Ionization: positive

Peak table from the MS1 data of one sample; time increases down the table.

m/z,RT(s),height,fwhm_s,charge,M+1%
101.508,593,5.1e0,2,-,-
186.967,594,3.8e1,5,-,-
171.146,594,7.1e0,5,-,-
242.887,594,6.1e0,3,-,-
126.959,594,5.1e0,8,-,-
111.987,595,1.5e1,9,-,-
142.964,595,8.2e0,3,-,-
100.013,595,8.1e0,5,-,-
138.984,595,6.1e0,6,-,-
101.512,595,5.1e0,3,-,-
171.992,595,1.1e1,6,-,-
183.082,596,1.4e1,5,-,-
130.016,596,6.1e0,6,-,-
112.952,596,7.1e0,2,-,-
223.993,597,6.1e0,5,-,-
140.998,597,1.0e1,5,-,-
159.977,597,9.1e0,4,-,-
185.992,598,1.5e1,6,-,-
169.977,598,1.2e1,5,-,-
112.518,598,9.9e0,8,-,-
184.990,598,1.7e1,5,-,-
110.524,598,5.1e0,5,-,-
502.277,599,6.1e0,3,-,-
130.970,599,2.8e1,19,-,-
415.218,599,2.4e1,12,-,-
142.970,600,1.0e1,4,-,-
101.508,600,7.1e0,7,-,-
100.512,601,2.7e1,74,-,-
156.004,601,7.5e0,6,-,-
143.962,601,2.2e1,6,-,-
135.129,601,6.1e0,4,-,-
101.012,601,6.1e0,2,-,-
337.236,602,2.0e1,5,-,-
111.987,603,1.8e1,7,-,-
111.123,603,5.1e0,7,-,-
128.956,603,4.0e1,24,-,-
110.526,603,7.1e0,3,-,-
254.940,605,5.1e0,5,-,-
102.094,606,1.8e1,10,-,-
139.993,606,3.0e1,6,-,-
143.958,607,1.6e1,4,-,-
113.017,607,1.4e1,7,-,-
172.000,607,9.3e0,9,-,-
201.010,607,2.6e1,5,-,-
337.243,608,2.7e1,4,-,-
117.958,608,7.2e0,5,-,-
102.027,608,5.1e0,4,-,-
153.134,608,5.1e0,3,-,-
731.308,608,1.4e1,4,-,-
112.521,608,1.4e1,4,-,-
155.003,609,3.3e1,6,-,-
346.303,609,2.6e1,6,-,-
191.184,609,8.1e0,10,-,-
125.970,609,5.1e0,9,-,-
730.281,610,2.1e1,5,-,-
182.987,610,3.3e1,4,-,-
258.892,611,1.4e1,5,-,-
159.979,611,1.3e1,4,-,-
112.966,611,9.1e0,4,-,-
138.984,611,7.1e0,2,-,-
201.010,611,3.0e1,5,-,-
110.021,612,3.7e1,66,-,-
155.000,612,2.9e1,5,-,-
147.938,612,4.1e0,5,-,-
130.970,612,3.2e1,4,-,-
184.988,612,2.6e1,7,-,-
111.525,612,2.1e1,5,-,-
367.160,612,1.8e1,5,-,-
694.401,613,2.0e1,5,-,-
184.992,613,1.8e1,4,-,-
497.316,613,1.4e1,4,-,-
460.275,613,9.4e0,3,-,-
415.221,613,1.9e1,5,-,-
185.992,613,1.4e1,5,-,-
140.999,613,1.3e1,5,-,-
137.967,614,7.1e0,6,-,-
135.120,614,7.4e0,8,-,-
346.308,615,2.1e1,5,-,-
137.983,615,5.1e0,6,-,-
335.265,615,1.3e1,6,-,-
130.007,615,5.1e0,2,-,-
153.013,616,6.4e0,6,-,-
476.280,616,4.4e1,9,-,-
115.969,616,2.3e1,25,-,-
102.093,616,1.9e1,26,-,-
110.519,616,5.1e0,5,-,-
101.071,617,1.1e1,6,-,-
360.325,617,6.9e0,3,-,-
100.013,617,6.1e0,9,-,-
182.988,618,3.3e1,4,-,-
101.012,618,6.1e0,3,-,-
130.975,618,2.6e1,5,-,-
140.994,618,1.8e1,3,-,-
169.982,618,1.4e1,8,-,-
114.981,618,8.1e0,4,-,-
142.979,619,1.2e1,5,-,-
110.523,619,8.7e0,5,-,-
391.339,619,7.1e0,5,-,-
117.968,620,1.0e1,6,-,-
149.954,620,7.1e0,2,-,-
102.131,620,5.6e0,11,-,-
142.963,620,9.2e0,5,-,-
153.136,620,4.1e0,5,-,-
241.893,621,1.8e1,6,-,-
113.022,621,1.3e1,5,-,-
659.373,621,9.1e0,4,-,-
112.519,622,1.3e1,6,-,-
258.894,622,9.6e0,9,-,-
256.920,622,5.1e0,4,-,-
102.098,622,1.6e1,6,-,-
111.121,622,4.8e0,2,-,-
157.001,623,8.1e0,4,-,-
236.943,624,5.1e0,2,-,-
111.985,624,1.4e1,12,-,-
113.018,625,1.0e1,5,-,-
376.318,625,7.1e0,5,-,-
186.968,625,3.5e1,5,-,-
659.370,625,1.7e1,3,-,-
213.898,626,7.1e0,6,-,-
140.960,627,4.1e0,5,-,-
182.986,627,2.7e1,5,-,-
367.147,627,1.7e1,6,-,-
102.126,627,6.1e0,4,-,-
100.012,627,6.1e0,9,-,-
366.151,628,1.7e1,5,-,-
126.966,628,9.1e0,4,-,-
101.075,628,9.1e0,6,-,-
142.963,628,6.1e0,4,-,-
731.301,629,2.2e1,9,-,-
154.965,629,7.9e0,5,-,-
130.012,629,6.1e0,5,-,-
497.315,630,2.1e1,8,-,-
699.370,631,4.1e1,6,-,-
139.995,631,3.1e1,9,-,-
201.018,631,1.8e1,5,-,-
335.264,631,2.6e1,10,-,-
110.523,631,7.1e0,4,-,-
114.974,632,7.1e0,5,-,-
143.965,633,1.8e1,3,-,-
492.281,633,2.0e1,12,-,-
695.412,633,1.2e1,5,-,-
256.916,633,8.1e0,5,-,-
452.241,634,1.1e1,5,-,-
102.134,634,7.1e0,5,-,-
241.884,635,1.8e1,7,-,-
101.010,635,5.1e0,5,-,-
178.995,635,5.1e0,5,-,-
261.223,636,7.1e0,5,-,-
286.628,636,8.1e0,6,-,-
694.404,637,1.9e1,5,-,-
117.974,637,9.1e0,3,-,-
101.079,637,6.1e0,5,-,-
112.960,637,1.3e1,5,-,-
731.291,638,9.1e0,4,-,-
113.019,638,1.1e1,4,-,-
143.966,639,2.2e1,3,-,-
353.273,640,3.6e1,8,-,-
111.524,640,3.3e1,5,-,-
100.512,640,2.7e1,29,-,-
201.011,641,2.6e1,10,-,-
354.283,641,1.3e1,4,-,-
101.015,641,9.1e0,3,-,-
145.962,641,1.2e1,6,-,-
261.238,642,5.8e0,4,-,-
182.196,642,5.1e0,5,-,-
241.891,642,2.1e1,8,-,-
100.018,643,1.0e1,8,-,-
114.019,643,7.5e0,4,-,-
144.985,643,5.5e0,5,-,-
112.521,643,1.4e1,14,-,-
159.968,643,9.1e0,6,-,-
477.281,644,1.5e1,4,-,-
112.960,644,1.2e1,4,-,-
117.959,644,8.2e0,4,-,-
142.964,644,8.1e0,6,-,-
353.278,646,3.7e1,5,-,-
111.984,646,2.0e1,5,-,-
695.398,646,7.1e0,5,-,-
143.965,647,2.0e1,4,-,-
110.524,647,7.1e0,7,-,-
127.967,647,5.1e0,5,-,-
138.975,647,5.5e0,6,-,-
114.021,647,5.1e0,5,-,-
169.983,648,1.5e1,6,-,-
144.994,648,8.6e0,7,-,-
165.985,648,8.1e0,5,-,-
113.017,649,1.4e1,4,-,-
277.223,649,4.5e1,3,-,-
139.989,649,2.9e1,6,-,-
101.011,650,8.1e0,3,-,-
477.299,650,1.3e1,4,-,-
153.137,650,4.1e0,3,-,-
241.892,651,1.6e1,4,-,-
100.011,651,7.1e0,2,-,-
149.955,651,4.1e0,3,-,-
184.993,652,2.5e1,4,-,-
258.911,652,8.1e0,3,-,-
112.522,652,1.5e1,7,-,-
145.936,652,5.7e0,5,-,-
111.983,653,1.3e1,8,-,-
